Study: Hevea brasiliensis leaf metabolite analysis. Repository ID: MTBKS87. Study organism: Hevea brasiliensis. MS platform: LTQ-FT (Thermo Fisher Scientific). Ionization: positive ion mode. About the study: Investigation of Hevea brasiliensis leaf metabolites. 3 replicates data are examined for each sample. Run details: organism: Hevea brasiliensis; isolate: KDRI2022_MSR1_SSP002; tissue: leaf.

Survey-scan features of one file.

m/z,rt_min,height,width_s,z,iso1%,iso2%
419.170,28.92,1.3e4,16,1,14,-
622.209,28.92,4.8e3,13,-,-,-
622.194,28.92,3.7e3,14,-,-,-
208.039,28.95,5.9e3,17,-,-,-
359.745,28.95,5.0e3,19,-,-,-
553.932,28.95,4.2e3,9,-,-,-
355.173,28.98,1.5e4,8,-,-,-
350.217,28.98,9.6e3,12,-,-,-
361.089,28.98,5.9e3,8,-,-,-
817.991,28.98,5.6e3,29,-,-,-
492.339,28.98,4.1e3,18,-,-,-
298.189,28.98,3.9e3,15,-,-,-
347.167,29.01,7.3e3,5,-,-,-
389.142,29.06,7.8e3,11,-,-,-
384.186,29.06,6.2e3,6,-,-,-
382.029,29.06,5.4e3,15,-,-,-
470.357,29.09,7.5e3,20,-,-,-
787.279,29.09,7.5e3,25,-,-,-
342.212,29.09,7.3e3,8,-,-,-
782.323,29.09,6.9e3,20,-,-,-
547.215,29.09,6.3e3,10,-,-,-
439.230,29.09,6.1e3,8,-,-,-
481.098,29.09,6.0e3,8,-,-,-
266.233,29.09,6.0e3,13,-,-,-
311.001,29.09,5.3e3,8,-,-,-
348.171,29.09,4.8e3,10,-,-,-
423.125,29.09,3.9e3,8,-,-,-
513.290,29.09,3.7e3,16,-,-,-
208.039,29.11,5.7e3,16,-,-,-
347.160,29.14,4.3e3,11,-,-,-
553.927,29.17,5.8e3,28,-,-,-
469.264,29.19,1.2e4,6,-,-,-
405.459,29.19,6.3e3,20,-,-,-
304.641,29.22,1.4e4,28,-,-,-
553.596,29.22,1.3e4,20,-,-,-
486.291,29.22,1.1e4,15,-,-,-
381.036,29.22,1.0e4,14,-,-,-
382.029,29.22,6.3e3,13,-,-,-
817.291,29.22,4.4e3,16,-,-,-
423.126,29.25,2.3e4,6,-,-,-
541.281,29.25,6.3e3,39,-,-,-
236.184,29.27,1.4e4,6,-,-,-
491.246,29.27,1.3e4,17,1,28,-
418.171,29.27,9.8e3,13,-,-,-
540.170,29.30,5.3e3,8,-,-,-
423.114,29.30,4.2e3,13,-,-,-
540.947,29.33,1.5e4,56,-,-,-
469.264,29.33,1.3e4,12,1,29,-
304.634,29.33,1.0e4,35,-,-,-
311.001,29.33,5.7e3,13,-,-,-
236.184,29.36,1.6e4,14,-,-,-
405.196,29.36,5.4e3,7,-,-,-
545.200,29.39,1.3e4,10,-,-,-
540.244,29.39,1.1e4,10,1,24,-
470.357,29.39,8.0e3,25,-,-,-
405.459,29.39,6.7e3,12,-,-,-
208.039,29.39,5.7e3,25,-,-,-
439.230,29.42,1.1e4,7,-,-,-
619.200,29.42,8.5e3,35,-,-,-
434.275,29.42,7.4e3,9,-,-,-
815.993,29.42,5.2e3,91,-,-,-
415.449,29.42,4.7e3,22,-,-,-
631.263,29.42,4.6e3,35,-,-,-
621.216,29.45,1.7e4,10,-,-,-
616.260,29.45,7.7e3,10,-,-,-
266.233,29.50,3.9e3,16,-,-,-
381.036,29.53,1.1e4,25,-,-,-
382.029,29.53,6.0e3,17,-,-,-
272.191,29.53,5.2e3,41,-,-,-
236.184,29.56,1.5e4,6,-,-,-
477.230,29.58,4.8e3,15,-,-,-
814.973,29.58,4.2e3,60,-,-,-
609.294,29.66,2.3e4,44,-,-,-
540.612,29.66,1.7e4,54,-,-,-
607.265,29.66,1.6e4,201,1,23,-
814.989,29.66,1.5e4,125,-,-,-
304.634,29.66,1.1e4,14,-,-,-
818.984,29.66,9.9e3,98,-,-,-
822.410,29.66,8.0e3,8,-,-,-
553.930,29.66,7.6e3,18,-,-,-
415.198,29.66,7.1e3,23,-,-,-
469.354,29.69,2.4e4,43,-,-,-
843.455,29.69,8.6e3,62,1,45,-
405.459,29.69,6.6e3,19,-,-,-
405.196,29.69,6.4e3,32,-,-,-
405.447,29.69,5.5e3,65,-,-,-
415.449,29.69,4.6e3,34,-,-,-
589.190,29.69,3.9e3,16,-,-,-
295.603,29.72,1.4e4,13,-,-,-
510.179,29.72,1.0e4,8,-,-,-
659.193,29.72,7.8e3,11,-,-,-
570.325,29.72,6.9e3,18,2,84,-
249.206,29.72,6.9e3,62,-,-,-
503.189,29.72,4.5e3,10,-,-,-
551.212,29.74,2.6e4,13,1,31,-
591.182,29.74,2.2e4,13,1,27,-
653.176,29.74,2.0e4,13,1,28,-
1123.648,29.74,1.4e4,128,-,-,-
295.596,29.74,7.6e3,8,-,-,-
324.602,29.74,7.1e3,11,-,-,-
787.279,29.74,5.6e3,16,-,-,-
614.245,29.74,5.2e3,18,-,-,-
816.970,29.74,5.0e3,46,-,-,-
1177.494,29.74,4.6e3,11,-,-,-
626.280,29.74,4.2e3,14,-,-,-
575.210,29.77,4.8e3,6,-,-,-
1125.602,29.77,4.1e3,47,-,-,-
1125.649,29.77,3.9e3,15,-,-,-
553.262,29.80,1.5e4,47,3,87,-
821.407,29.80,1.4e4,65,-,-,-
612.209,29.80,8.4e3,18,-,-,-
405.208,29.80,7.8e3,27,-,-,-
382.029,29.80,6.7e3,16,-,-,-
208.039,29.80,5.9e3,13,-,-,-
812.419,29.80,4.3e3,24,-,-,-
611.278,29.80,4.0e3,36,-,-,-
621.216,29.82,2.5e4,8,1,34,-
423.126,29.82,1.8e4,10,-,-,-
616.260,29.82,1.8e4,8,-,-,-
304.641,29.82,1.5e4,19,-,-,-
1102.699,29.82,1.3e4,22,-,-,-
418.171,29.82,1.2e4,11,-,-,-
304.634,29.82,1.1e4,14,2,60,-
470.357,29.82,9.5e3,18,-,-,-
305.142,29.82,9.5e3,32,-,-,-
612.290,29.82,4.8e3,21,-,-,-
551.351,29.82,4.4e3,18,-,-,-
579.270,29.82,4.3e3,24,-,-,-
821.393,29.88,5.7e3,5,-,-,-
309.995,29.90,9.4e3,13,-,-,-
359.746,29.90,5.3e3,29,-,-,-
821.908,29.93,1.3e4,96,-,-,-
381.036,29.93,1.1e4,16,-,-,-
309.004,29.93,6.7e3,49,-,-,-
266.233,29.93,4.2e3,19,-,-,-
415.198,29.93,3.7e3,16,-,-,-
271.188,29.96,1.8e4,35,-,-,-
553.930,29.96,7.8e3,10,-,-,-
382.029,29.96,7.4e3,11,-,-,-
843.439,29.96,4.3e3,29,-,-,-
1125.654,29.96,4.0e3,24,-,-,-
491.247,29.96,3.7e3,21,-,-,-
608.267,29.96,3.7e3,32,-,-,-
816.986,29.98,1.5e4,95,-,-,-
249.206,29.98,6.9e3,11,-,-,-
1019.225,29.98,6.4e3,10,1,62,-
411.199,29.98,5.4e3,10,-,-,-
593.220,29.98,4.6e3,11,-,-,-
406.244,29.98,4.4e3,13,-,-,-
541.281,30.09,6.7e3,35,-,-,-
379.039,30.12,2.3e4,11,-,-,-
599.197,30.12,1.7e4,8,-,-,-
304.641,30.12,1.2e4,16,-,-,-
621.180,30.12,1.1e4,7,-,-,-
208.039,30.12,6.1e3,24,-,-,-
553.931,30.12,4.3e3,13,-,-,-
304.634,30.15,8.4e3,16,-,-,-
1126.688,30.15,7.7e3,67,-,-,-
405.208,30.15,7.3e3,32,-,-,-
570.325,30.15,5.9e3,15,2,76,-
309.004,30.15,5.3e3,12,-,-,-
415.198,30.15,5.0e3,13,-,-,-
812.422,30.15,4.8e3,37,-,-,-
541.282,30.20,5.9e3,11,-,-,-
591.205,30.23,1.5e4,16,-,-,-
346.071,30.23,9.6e3,11,-,-,-
249.206,30.23,6.1e3,14,-,-,-
306.076,30.25,2.4e4,15,-,-,-
379.039,30.25,2.3e4,11,-,-,-
303.050,30.25,1.8e4,5,-,-,-
203.723,30.25,6.9e3,5,-,-,-
271.188,30.28,2.1e4,20,1,19,-
655.126,30.28,1.8e4,15,1,37,-
611.115,30.28,1.3e4,6,-,-,-
346.064,30.28,7.4e3,14,-,-,-
315.060,30.28,7.1e3,6,-,-,-
211.046,30.28,3.8e3,14,-,-,-
465.103,30.31,2.6e4,8,1,42,-
345.568,30.31,2.3e4,15,-,-,-
211.044,30.31,1.4e4,12,-,-,-
315.067,30.31,1.0e4,9,-,-,-
935.153,30.31,1.0e4,8,1,53,-
305.577,30.31,9.5e3,15,-,-,-
935.192,30.31,9.1e3,8,2,105,-
211.051,30.31,8.2e3,6,-,-,-
621.650,30.31,8.1e3,9,-,-,-
204.052,30.31,7.3e3,9,-,-,-
315.318,30.31,5.6e3,9,-,-,-
211.049,30.31,4.4e3,15,-,-,-
346.073,30.33,2.3e4,12,-,-,-
1240.289,30.33,1.8e4,6,2,82,-
305.572,30.33,1.7e4,11,-,-,-
622.145,30.33,1.7e4,11,2,76,-
316.575,30.33,1.4e4,12,-,-,-
203.723,30.33,1.4e4,8,3,21,-
695.102,30.33,9.5e3,14,-,-,-
305.586,30.33,9.4e3,12,-,-,-
204.058,30.33,9.4e3,9,-,-,-
203.716,30.33,6.6e3,11,-,-,-
359.751,30.33,6.3e3,9,-,-,-
305.584,30.36,2.6e4,12,2,27,-
303.050,30.36,2.3e4,8,-,-,-
345.563,30.36,2.2e4,15,-,-,-
611.118,30.36,2.0e4,8,1,39,-
1259.262,30.36,2.0e4,12,1,59,-
305.570,30.36,2.0e4,11,-,-,-
1115.492,30.36,1.6e4,12,2,119,-
630.149,30.36,1.4e4,11,2,41,-
203.717,30.36,1.1e4,12,-,-,-
366.084,30.36,1.0e4,14,-,-,-
695.082,30.36,9.6e3,15,1,42,-
316.560,30.36,8.6e3,8,-,-,-
204.053,30.36,7.2e3,12,-,-,-
315.311,30.36,7.0e3,9,-,-,-
1265.280,30.36,6.8e3,11,-,-,-
203.719,30.36,6.5e3,9,3,45,-
229.141,30.36,6.2e3,16,-,-,-
345.575,30.36,5.9e3,9,-,-,-
303.044,30.36,5.4e3,9,-,-,-
266.233,30.36,5.2e3,9,-,-,-
353.557,30.36,5.2e3,15,-,-,-
211.046,30.36,5.0e3,8,-,-,-
317.066,30.36,4.8e3,11,-,-,-
211.043,30.36,4.6e3,12,-,-,-
315.071,30.36,4.6e3,11,-,-,-
539.586,30.38,6.6e3,15,-,-,-
379.038,30.41,2.4e4,13,-,-,-
701.131,30.41,2.0e4,17,-,-,-
306.084,30.41,2.0e4,11,-,-,-
811.903,30.41,8.8e3,33,-,-,-
405.458,30.41,7.6e3,27,-,-,-
298.189,30.41,5.5e3,6,-,-,-
271.186,30.41,5.2e3,17,-,-,-
304.641,30.43,1.2e4,27,-,-,-
381.036,30.43,1.1e4,21,-,-,-
411.199,30.46,7.6e3,11,-,-,-
406.243,30.46,5.1e3,8,-,-,-
355.173,30.46,5.0e3,13,-,-,-
311.995,30.49,1.7e4,85,1,18,-
405.208,30.49,9.8e3,35,-,-,-
305.136,30.49,6.5e3,45,-,-,-
612.291,30.49,4.4e3,24,-,-,-
208.039,30.51,5.0e3,8,-,-,-
387.129,30.54,1.3e4,8,-,-,-
436.291,30.54,5.2e3,8,-,-,-
843.439,30.54,4.2e3,19,-,-,-
539.625,30.54,4.0e3,8,-,-,-
404.155,30.57,2.2e4,10,-,-,-
304.634,30.57,1.1e4,36,-,-,-
822.410,30.57,8.7e3,54,-,-,-
612.209,30.57,8.1e3,32,-,-,-
405.196,30.57,6.5e3,44,-,-,-
541.282,30.57,6.0e3,27,-,-,-
608.275,30.57,6.0e3,19,-,-,-
266.233,30.57,5.4e3,8,-,-,-
409.099,30.57,4.4e3,8,-,-,-
589.190,30.59,8.3e3,11,-,-,-
405.212,30.59,5.2e3,34,-,-,-
543.176,30.63,1.2e4,11,-,-,-
1129.476,30.63,1.0e4,11,-,-,-
331.154,30.63,7.9e3,7,-,-,-
405.459,30.63,7.3e3,19,-,-,-
271.592,30.63,6.8e3,9,-,-,-
382.029,30.63,6.5e3,26,-,-,-
269.109,30.63,5.2e3,10,-,-,-
543.195,30.63,4.9e3,8,-,-,-
543.164,30.66,1.8e4,11,1,20,-
503.174,30.66,1.5e4,11,1,30,-
321.105,30.66,1.4e4,8,-,-,-
269.114,30.66,8.1e3,11,-,-,-
607.170,30.66,5.1e3,9,-,-,-
271.587,30.66,5.1e3,9,-,-,-
251.596,30.66,4.6e3,9,-,-,-
605.155,30.69,1.6e4,11,-,-,-
331.154,30.69,1.1e4,7,-,-,-
271.188,30.72,2.0e4,26,-,-,-
575.210,30.72,4.6e3,7,-,-,-
538.242,30.72,4.5e3,11,-,-,-
844.458,30.72,3.9e3,68,-,-,-
359.746,30.72,3.9e3,7,-,-,-
446.181,30.78,2.4e4,12,1,28,-
1124.648,30.78,8.1e3,31,-,-,-
553.930,30.78,6.6e3,38,-,-,-
266.233,30.78,5.4e3,19,-,-,-
203.096,30.78,3.8e3,14,-,-,-
816.942,30.78,3.7e3,71,-,-,-
304.641,30.81,1.3e4,23,2,39,-
405.197,30.81,6.0e3,18,-,-,-
816.970,30.81,5.0e3,26,1,79,-
626.279,30.89,4.6e3,49,-,-,-
522.197,30.92,2.5e4,10,1,30,-
553.596,30.92,1.1e4,34,-,-,-
415.198,30.92,6.5e3,27,-,-,-
522.179,30.92,4.1e3,8,-,-,-
631.263,30.92,4.1e3,23,-,-,-
814.945,30.92,3.8e3,44,-,-,-
816.986,30.94,1.7e4,74,1,35,-
381.036,30.94,1.2e4,24,-,-,-
819.987,30.94,4.2e3,25,-,-,-
814.989,30.97,1.7e4,69,-,-,-
208.039,30.97,6.8e3,60,-,-,-
311.001,30.97,6.7e3,15,-,-,-
493.261,30.97,5.9e3,18,-,-,-
570.325,31.00,6.9e3,33,-,-,-
203.096,31.00,3.8e3,28,-,-,-
336.110,31.02,2.3e4,8,-,-,-
573.173,31.02,2.2e4,10,1,26,-
635.165,31.02,1.8e4,8,-,-,-
307.994,31.02,1.5e4,145,-,-,-
568.218,31.02,1.3e4,12,1,41,-
304.634,31.02,1.0e4,20,-,-,-
533.195,31.02,8.7e3,12,-,-,-
641.183,31.02,7.3e3,10,-,-,-
812.992,31.02,7.1e3,74,-,-,-
1159.486,31.02,6.8e3,6,1,85,-
286.598,31.02,6.6e3,10,-,-,-
266.233,31.02,6.1e3,12,-,-,-
236.184,31.05,1.8e4,23,-,-,-
591.205,31.05,1.7e4,8,-,-,-
586.250,31.05,9.1e3,8,-,-,-
405.208,31.05,8.5e3,10,2,51,-
610.212,31.05,8.2e3,34,-,-,-
405.196,31.05,7.5e3,10,-,-,-
236.182,31.05,7.0e3,58,-,-,-
405.459,31.05,6.8e3,31,-,-,-
415.449,31.05,6.7e3,13,-,-,-
305.136,31.05,6.6e3,15,-,-,-
286.591,31.05,5.6e3,10,-,-,-
741.274,31.05,5.0e3,8,-,-,-
378.045,31.05,3.7e3,39,-,-,-
249.206,31.08,8.3e3,50,-,-,-
641.221,31.10,1.2e4,20,1,22,-
570.255,31.10,7.6e3,10,-,-,-
815.992,31.10,5.6e3,65,-,-,-
575.210,31.14,1.1e4,13,1,26,-
636.266,31.14,4.7e3,17,-,-,-
814.972,31.14,3.9e3,71,-,-,-
478.153,31.16,3.8e3,26,-,-,-
309.004,31.19,7.6e3,41,-,-,-
821.390,31.25,3.9e3,20,-,-,-
391.193,31.27,1.2e4,6,-,-,-
405.208,31.27,7.8e3,8,-,-,-
311.001,31.27,7.5e3,47,-,-,-
405.196,31.27,7.0e3,34,-,-,-
570.827,31.27,6.7e3,29,-,-,-
553.254,31.27,3.8e3,8,-,-,-
304.641,31.30,1.4e4,30,-,-,-
1123.648,31.30,1.3e4,14,-,-,-
359.744,31.30,4.3e3,10,-,-,-
821.362,31.30,3.9e3,22,-,-,-
311.995,31.33,1.7e4,41,-,-,-
391.194,31.33,1.1e4,6,-,-,-
309.004,31.33,7.1e3,11,-,-,-
405.447,31.33,5.6e3,52,-,-,-
493.262,31.35,1.7e4,34,-,-,-
439.230,31.35,6.7e3,8,-,-,-
611.278,31.35,4.1e3,29,-,-,-
266.233,31.38,4.5e3,13,-,-,-
304.634,31.40,9.4e3,24,-,-,-
272.191,31.40,3.9e3,14,-,-,-
492.339,31.40,3.8e3,24,-,-,-
541.281,31.46,5.6e3,37,-,-,-
236.184,31.48,1.9e4,37,-,-,-
304.641,31.48,1.4e4,35,2,45,-
249.206,31.48,8.1e3,42,-,-,-
405.208,31.48,7.5e3,16,-,-,-
405.459,31.48,6.3e3,14,-,-,-
821.893,31.48,5.5e3,11,-,-,-
818.984,31.51,8.9e3,69,1,28,-
469.354,31.54,2.6e4,29,-,-,-
496.276,31.54,4.2e3,6,-,-,-
266.233,31.56,3.9e3,15,-,-,-
405.207,31.59,5.6e3,15,-,-,-
541.280,31.59,5.3e3,15,-,-,-
379.038,31.62,2.3e4,10,-,-,-
363.180,31.62,5.8e3,6,-,-,-
585.288,31.62,4.6e3,13,-,-,-
547.215,31.64,1.5e4,11,1,31,-
542.260,31.64,1.4e4,11,1,30,-
525.233,31.64,9.8e3,10,-,-,-
1123.726,31.64,4.4e3,95,-,-,-
359.745,31.67,4.3e3,13,-,-,-
589.189,31.69,9.6e3,11,-,-,-
818.915,31.69,4.3e3,41,-,-,-
817.289,31.69,4.2e3,21,-,-,-
466.106,31.69,3.8e3,9,-,-,-
405.459,31.72,6.6e3,27,-,-,-
584.234,31.72,6.4e3,13,-,-,-
208.039,31.72,5.4e3,19,-,-,-
203.096,31.72,4.2e3,41,-,-,-
423.126,31.75,6.9e3,11,-,-,-
501.231,31.78,9.9e3,11,-,-,-
232.547,31.78,4.3e3,8,-,-,-
611.278,31.78,4.2e3,26,-,-,-
617.043,31.81,8.9e3,17,-,-,-
243.538,31.81,8.6e3,6,-,-,-
359.749,31.81,4.6e3,23,-,-,-
549.036,31.81,3.8e3,9,-,-,-
1101.615,31.81,3.7e3,41,-,-,-
271.188,31.83,2.1e4,21,-,-,-
